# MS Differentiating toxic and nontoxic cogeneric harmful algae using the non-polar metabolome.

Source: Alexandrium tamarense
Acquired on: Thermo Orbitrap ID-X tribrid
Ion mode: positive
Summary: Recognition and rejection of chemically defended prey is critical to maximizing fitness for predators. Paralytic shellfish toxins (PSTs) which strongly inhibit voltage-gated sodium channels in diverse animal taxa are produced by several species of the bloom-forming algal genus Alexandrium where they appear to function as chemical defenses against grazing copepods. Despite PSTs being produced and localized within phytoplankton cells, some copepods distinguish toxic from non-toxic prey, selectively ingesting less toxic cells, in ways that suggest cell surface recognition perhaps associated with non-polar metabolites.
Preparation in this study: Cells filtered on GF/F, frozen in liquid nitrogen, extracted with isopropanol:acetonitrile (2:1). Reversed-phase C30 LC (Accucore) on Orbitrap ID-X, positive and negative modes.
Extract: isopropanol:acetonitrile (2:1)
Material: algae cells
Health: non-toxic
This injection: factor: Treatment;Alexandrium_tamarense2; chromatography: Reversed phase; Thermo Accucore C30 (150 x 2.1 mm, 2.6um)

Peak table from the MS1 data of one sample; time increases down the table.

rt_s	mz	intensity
63	415.288	7.9e5
63	304.212	7.8e5
63	454.280	7.7e5
63	561.346	7.4e5
63	471.315	7.0e5
64	518.332	3.4e6
64	412.306	2.0e6
64	515.341	8.6e5
64	427.269	7.3e5
65	300.253	5.3e6
65	393.286	4.0e6
65	477.380	2.3e6
65	376.259	2.0e6
65	398.290	1.9e6
65	546.364	1.9e6
65	402.321	1.6e6
65	295.154	7.8e5
65	277.143	2.7e6
65	446.311	2.6e6
65	421.317	2.6e6
65	463.364	2.2e6
65	340.212	1.7e6
65	556.348	1.4e6
65	440.301	9.8e5
65	662.375	9.7e5
65	608.328	8.3e5
65	690.406	7.7e5
66	458.311	3.5e6
66	269.295	3.1e6
66	472.327	3.1e6
66	514.337	2.3e6
66	544.348	2.1e6
66	600.374	1.0e6
66	648.395	9.1e5
66	644.401	8.6e5
66	676.390	7.2e5
66	356.280	4.8e6
66	311.222	3.9e6
66	327.253	1.8e6
66	397.258	9.7e5
66	321.242	8.6e5
66	221.190	8.4e5
66	406.280	8.4e5
66	522.327	7.3e5
66	468.332	7.3e5
67	330.264	4.8e6
67	285.206	3.2e6
67	558.385	2.2e6
67	267.196	2.0e6
67	461.294	1.6e6
67	602.411	1.4e6
67	399.274	1.1e6
67	646.437	1.0e6
67	385.258	8.3e5
67	503.341	8.2e5
67	402.285	4.5e6
67	488.322	4.1e6
67	430.316	4.0e6
67	416.301	3.7e6
67	514.359	2.7e6
67	249.185	2.6e6
67	470.332	2.6e6
67	323.222	2.4e6
67	534.327	2.1e6
67	426.306	1.7e6
67	490.337	1.3e6
67	382.280	1.0e6
67	371.243	8.6e5
68	368.280	7.1e5
69	428.301	3.2e6
69	502.337	2.5e6
69	383.243	1.7e6
69	484.327	1.6e6
69	562.359	1.6e6
69	502.316	9.7e5
69	1069.716	8.3e5
69	473.330	8.1e5
69	344.280	3.8e6
69	316.248	3.2e6
69	442.316	2.9e6
69	456.332	2.6e6
69	470.348	2.5e6
69	516.353	2.2e6
69	400.342	2.1e6
69	299.222	1.8e6
69	281.211	1.3e6
69	431.320	1.1e6
69	454.316	1.0e6
69	335.220	9.9e5
69	425.290	7.3e5
69	535.331	7.2e5
70	418.316	7.9e5
70	674.411	7.3e5
71	570.364	1.1e6
71	251.201	4.1e6
71	339.253	2.8e6
71	369.264	1.6e6
71	440.337	1.6e6
71	498.343	1.2e6
71	591.087	1.0e6
71	404.301	7.9e5
72	356.316	1.1e6
72	432.332	1.1e6
72	374.290	2.1e6
73	414.321	3.8e6
73	504.353	1.1e6
73	526.374	1.1e6
73	614.390	1.0e6
73	411.274	8.6e5
73	504.317	3.5e6
73	558.364	1.8e6
73	690.370	1.3e6
73	958.552	1.1e6
73	632.400	1.1e6
73	616.406	9.6e5
73	660.395	8.4e5
74	476.285	3.5e6
74	337.237	1.5e6
74	307.227	8.4e5
75	325.237	3.8e6
76	426.321	1.6e6
76	341.269	1.2e6
76	263.201	2.1e6
76	345.283	7.7e5
76	436.254	7.2e5
77	1121.659	3.2e6
77	360.274	1.4e6
77	572.379	1.2e6
77	1138.685	1.2e6
77	381.264	1.1e6
77	1143.640	1.0e6
77	346.295	9.3e5
77	486.343	2.9e6
77	474.342	1.6e6
77	488.358	1.5e6
77	542.369	1.4e6
77	560.379	1.3e6
77	360.238	1.1e6
77	620.364	1.1e6
77	584.379	1.0e6
77	646.416	8.1e5
78	358.259	2.7e6
78	281.175	1.1e6
78	540.389	9.3e5
78	277.180	8.8e5
78	313.201	7.9e5
78	295.227	4.2e6
78	309.206	2.8e6
78	340.285	1.2e6
78	658.416	8.2e5
79	692.385	4.2e6
79	1069.716	1.4e6
79	598.395	7.5e5
79	400.306	4.1e6
79	383.279	2.8e6
79	388.306	1.3e6
79	329.288	8.3e5
80	304.300	2.1e6
80	958.552	1.5e6
80	510.342	1.2e6
81	328.285	4.1e6
81	283.227	3.3e6
81	514.374	1.8e6
81	265.216	1.6e6
82	384.311	3.8e6
82	530.369	1.6e6
82	602.390	1.2e6
82	556.384	1.2e6
82	628.406	7.7e5
82	500.358	2.0e6
82	370.332	1.3e6
82	518.369	7.0e5
83	279.232	3.1e6
83	492.280	1.1e6
84	384.347	3.1e6
84	444.368	2.7e6
84	398.363	1.9e6
84	297.326	2.5e6
84	492.353	1.6e6
86	372.311	4.5e6
86	528.317	4.1e6
86	358.295	3.6e6
86	416.337	2.4e6
86	277.216	2.0e6
86	309.242	1.2e6
86	630.421	7.4e5
87	462.343	4.8e6
87	414.358	1.7e6
87	586.395	1.3e6
87	397.295	9.0e5
88	630.442	1.4e6
88	674.468	7.7e5
88	586.416	1.7e6
89	444.332	2.8e6
89	486.379	2.3e6
89	542.390	2.1e6
89	484.363	1.9e6
89	498.364	1.7e6
89	532.384	9.9e5
89	441.321	7.7e5
